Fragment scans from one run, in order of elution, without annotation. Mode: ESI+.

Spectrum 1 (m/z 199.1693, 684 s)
53.003 [894] / 55.055 [1334] / 69.070 [10000] / 111.117 [6455]

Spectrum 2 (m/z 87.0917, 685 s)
53.039 [1133] / 58.065 [536] / 70.065 [10000] / 87.092 [1581]

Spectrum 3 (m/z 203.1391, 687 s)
67.054 [758] / 70.065 [1249] / 72.080 [512] / 74.097 [1813] / 84.081 [10000] / 98.096 [5381] / 113.107 [435] / 121.965 [514] / 130.087 [1176] / 143.119 [2009] /
161.128 [978] / 170.093 [432] / 199.168 [688] / 203.138 [7173]

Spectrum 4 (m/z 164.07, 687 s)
82.014 [944] / 100.024 [10000] / 118.035 [6987] / 123.041 [1731] / 141.051 [1136]

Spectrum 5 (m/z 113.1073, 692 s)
53.039 [541] / 56.050 [730] / 58.066 [961] / 70.065 [10000] / 72.080 [655] / 81.057 [514] / 96.081 [5732] / 113.107 [2810]

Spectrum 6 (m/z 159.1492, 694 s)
55.055 [2024] / 70.065 [2201] / 72.081 [10000] / 83.049 [671] / 86.084 [2385] / 98.096 [2886] / 100.075 [602] / 115.123 [2385] / 116.106 [2727] / 159.149 [2925]

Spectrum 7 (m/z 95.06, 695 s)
53.998 [10000] / 54.034 [6812] / 68.050 [1913] / 95.060 [9575]

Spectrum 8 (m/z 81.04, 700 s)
53.998 [2856] / 54.034 [10000]

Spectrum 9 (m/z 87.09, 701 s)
53.039 [1072] / 58.065 [549] / 70.065 [10000] / 87.092 [1493]

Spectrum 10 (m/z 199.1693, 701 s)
53.002 [851] / 55.054 [1573] / 69.070 [10000] / 111.117 [7114]

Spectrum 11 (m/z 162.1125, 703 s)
57.033 [174] / 57.070 [435] / 58.065 [244] / 60.081 [1547] / 62.929 [170] / 67.054 [1063] / 85.029 [1103] / 85.064 [3140] / 95.050 [204] / 98.096 [285] /
100.112 [383] / 102.091 [376] / 103.039 [1754] / 116.107 [3254] / 137.951 [178] / 162.112 [10000]

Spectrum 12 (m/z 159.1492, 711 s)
55.055 [1479] / 70.065 [1741] / 71.049 [413] / 72.081 [10000] / 83.049 [568] / 86.084 [1841] / 98.096 [3647] / 100.075 [629] / 115.123 [1675] / 116.107 [2595] /
142.124 [1571] / 159.150 [3408]

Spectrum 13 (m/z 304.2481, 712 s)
53.002 [548] / 55.054 [1306] / 69.070 [7671] / 111.116 [10000] / 199.169 [1339]

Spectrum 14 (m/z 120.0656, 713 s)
56.050 [7812] / 58.065 [475] / 74.060 [10000] / 102.055 [2269] / 102.091 [1037] / 120.065 [965]

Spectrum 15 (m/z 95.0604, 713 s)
53.998 [10000] / 54.034 [5513] / 68.050 [1368] / 95.060 [8477]

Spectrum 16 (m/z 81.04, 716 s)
53.998 [3145] / 54.034 [10000]

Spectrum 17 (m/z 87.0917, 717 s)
53.039 [1422] / 58.066 [740] / 70.065 [10000] / 87.092 [1425]

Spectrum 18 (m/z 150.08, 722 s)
57.939 [699] / 63.058 [596] / 105.001 [1798] / 133.032 [797] / 150.077 [10000]

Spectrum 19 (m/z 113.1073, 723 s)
58.066 [1097] / 70.065 [10000] / 72.081 [681] / 96.081 [6152] / 113.107 [3767]

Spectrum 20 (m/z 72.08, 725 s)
55.055 [1742] / 56.050 [163] / 57.058 [1065] / 72.081 [10000]

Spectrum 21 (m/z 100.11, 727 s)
55.055 [3518] / 58.065 [606] / 72.081 [3318] / 83.085 [1089] / 100.112 [10000]

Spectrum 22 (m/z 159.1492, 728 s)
55.055 [688] / 70.065 [2015] / 72.081 [10000] / 83.049 [1493] / 86.084 [2969] / 98.096 [2644] / 100.075 [620] / 115.123 [2389] / 116.107 [2280] / 142.124 [1267] /
159.149 [3083]

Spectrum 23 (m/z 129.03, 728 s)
56.050 [1125] / 83.061 [10000]

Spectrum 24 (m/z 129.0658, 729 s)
56.050 [1260] / 83.061 [10000] / 129.065 [2003]

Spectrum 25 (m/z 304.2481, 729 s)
53.003 [628] / 55.055 [1232] / 69.070 [7617] / 111.117 [10000] / 199.168 [1160]

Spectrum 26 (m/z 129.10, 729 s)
56.050 [1120] / 83.061 [10000]

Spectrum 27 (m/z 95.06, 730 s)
53.998 [9932] / 54.034 [4390] / 68.050 [1575] / 95.060 [10000]

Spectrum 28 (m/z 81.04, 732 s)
53.998 [2090] / 54.034 [10000]

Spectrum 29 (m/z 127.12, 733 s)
58.065 [1022] / 84.081 [10000] / 127.123 [1179]

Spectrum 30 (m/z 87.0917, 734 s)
53.039 [1200] / 58.066 [532] / 70.065 [10000] / 87.092 [1774]

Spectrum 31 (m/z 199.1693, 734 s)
53.003 [835] / 55.055 [2101] / 69.070 [10000] / 111.117 [6689]

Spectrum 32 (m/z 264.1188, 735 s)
73.028 [701] / 90.055 [4187] / 132.077 [10000] / 264.120 [7144]

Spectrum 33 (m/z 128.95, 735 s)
56.050 [1216] / 83.061 [10000]

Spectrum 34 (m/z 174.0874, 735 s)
60.056 [778] / 68.050 [1395] / 70.065 [5366] / 71.049 [1138] / 84.044 [407] / 114.055 [10000] / 174.088 [2394]

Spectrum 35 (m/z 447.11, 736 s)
96.044 [2629] / 112.022 [410] / 140.016 [10000] / 149.006 [466] / 166.033 [1396] / 182.026 [3337] / 208.044 [1558] / 225.070 [841] / 254.048 [1118] / 271.073 [2288]

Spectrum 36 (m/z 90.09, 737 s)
70.065 [815] / 72.081 [10000] / 90.091 [4958]

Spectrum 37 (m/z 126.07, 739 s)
64.052 [511] / 81.045 [3892] / 107.854 [527] / 109.040 [4958] / 126.066 [10000]

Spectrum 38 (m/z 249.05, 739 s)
58.995 [6021] / 86.990 [598] / 100.021 [7739] / 116.016 [2347] / 128.954 [1370] / 146.026 [2485] / 157.149 [448] / 162.022 [508] / 191.041 [3059] / 203.050 [10000] /
249.053 [659]

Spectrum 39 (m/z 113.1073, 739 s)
53.039 [588] / 56.050 [674] / 58.065 [1070] / 70.065 [10000] / 72.081 [599] / 81.057 [623] / 96.081 [6660] / 113.107 [3555]

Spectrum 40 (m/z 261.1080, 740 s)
56.050 [841] / 83.060 [10000] / 129.066 [9795] / 261.108 [3462]

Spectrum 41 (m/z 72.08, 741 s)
55.055 [1923] / 56.050 [175] / 57.058 [1078] / 72.081 [10000]

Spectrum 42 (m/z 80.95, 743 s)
53.998 [3154] / 54.034 [10000] / 80.948 [2556]

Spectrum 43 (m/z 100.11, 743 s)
55.055 [3569] / 58.065 [1111] / 72.081 [3293] / 83.086 [621] / 100.112 [10000]

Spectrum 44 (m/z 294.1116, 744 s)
58.995 [3381] / 88.021 [561] / 88.039 [444] / 100.021 [5391] / 105.103 [400] / 116.017 [2480] / 146.027 [1796] / 152.125 [414] / 162.022 [526] / 203.047 [10000] /
249.053 [6177]

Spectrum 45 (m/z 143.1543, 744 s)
55.054 [1808] / 56.050 [671] / 58.066 [2292] / 72.081 [10000] / 86.096 [3040] / 100.112 [9258] / 143.154 [867]

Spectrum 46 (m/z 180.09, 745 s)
56.965 [10000] / 85.029 [551] / 97.991 [1117] / 105.033 [674] / 116.002 [1959]

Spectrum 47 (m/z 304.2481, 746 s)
53.003 [609] / 55.055 [1313] / 69.070 [7832] / 111.117 [10000] / 199.168 [1111]

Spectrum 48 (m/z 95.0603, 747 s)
53.998 [10000] / 54.034 [5977] / 68.050 [464] / 95.060 [4614]

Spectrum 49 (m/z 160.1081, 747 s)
55.055 [3369] / 56.050 [528] / 59.049 [1152] / 60.056 [1099] / 72.081 [1355] / 82.065 [519] / 83.049 [372] / 100.075 [5928] / 101.060 [5112] / 118.086 [406] /
160.108 [10000]

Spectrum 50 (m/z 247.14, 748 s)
67.054 [725] / 70.065 [907] / 72.055 [568] / 80.049 [797] / 82.065 [3142] / 98.072 [530] / 107.062 [535] / 124.087 [2749] / 126.102 [723] / 131.914 [531] /
143.081 [804] / 170.082 [638] / 213.087 [812] / 229.130 [2238] / 247.140 [10000]

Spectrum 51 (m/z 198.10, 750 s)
56.965 [1281] / 74.931 [10000] / 85.029 [2561] / 110.071 [1008] / 118.923 [721] / 133.968 [830] / 145.049 [903] / 151.979 [3569]

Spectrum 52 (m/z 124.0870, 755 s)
80.050 [573] / 82.945 [1293] / 83.061 [874] / 122.107 [548] / 124.087 [10000]

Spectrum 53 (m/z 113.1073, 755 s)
53.039 [529] / 58.066 [1052] / 70.065 [10000] / 72.081 [665] / 96.081 [5967] / 113.107 [2964]

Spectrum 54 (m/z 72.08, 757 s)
55.055 [2068] / 56.050 [153] / 57.058 [1194] / 72.081 [10000]

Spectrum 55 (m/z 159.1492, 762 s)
55.054 [1423] / 70.065 [3010] / 72.081 [10000] / 83.049 [556] / 86.084 [3030] / 86.096 [402] / 98.096 [3159] / 100.075 [615] / 115.123 [2615] / 116.107 [3181] /
142.124 [670] / 159.150 [3533]

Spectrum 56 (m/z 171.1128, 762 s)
55.054 [825] / 57.057 [746] / 72.045 [2252] / 72.081 [1600] / 83.086 [432] / 84.081 [1105] / 89.071 [1174] / 100.112 [1032] / 108.080 [1299] / 111.092 [499] /
113.107 [515] / 125.108 [10000] / 154.087 [407] / 171.113 [8184]

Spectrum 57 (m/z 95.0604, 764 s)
53.998 [10000] / 54.034 [5942] / 68.050 [917] / 95.060 [6919]

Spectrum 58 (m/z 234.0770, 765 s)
62.886 [368] / 62.929 [2212] / 83.049 [464] / 112.073 [1744] / 144.993 [7437] / 187.883 [5503] / 210.898 [2905] / 217.108 [572] / 234.077 [10000]

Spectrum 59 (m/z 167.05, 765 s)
108.011 [2527] / 123.091 [444] / 125.108 [454] / 126.022 [10000]

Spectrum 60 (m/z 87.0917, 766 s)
53.039 [1058] / 58.066 [653] / 70.065 [10000] / 87.092 [1479]

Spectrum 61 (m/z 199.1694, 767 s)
53.003 [751] / 55.054 [1266] / 69.070 [10000] / 111.116 [6777]

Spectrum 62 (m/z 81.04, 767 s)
53.998 [3105] / 54.034 [10000]

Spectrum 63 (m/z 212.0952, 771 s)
53.002 [157] / 58.066 [1327] / 59.050 [335] / 70.065 [74] / 72.081 [1158] / 86.096 [78] / 88.076 [422] / 90.091 [871] / 123.011 [1409] / 141.021 [96] /
168.069 [461] / 212.096 [10000]

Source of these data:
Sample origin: Homo sapiens
MS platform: Q Exactive
Method: pHILIC, Q Exactive, positive mode MS/MS
Material: urine
Extract: chloroform/methanol/water (1:3:1)
Smoking: ExSmoker
Clinical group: resistant hypertension patients
Data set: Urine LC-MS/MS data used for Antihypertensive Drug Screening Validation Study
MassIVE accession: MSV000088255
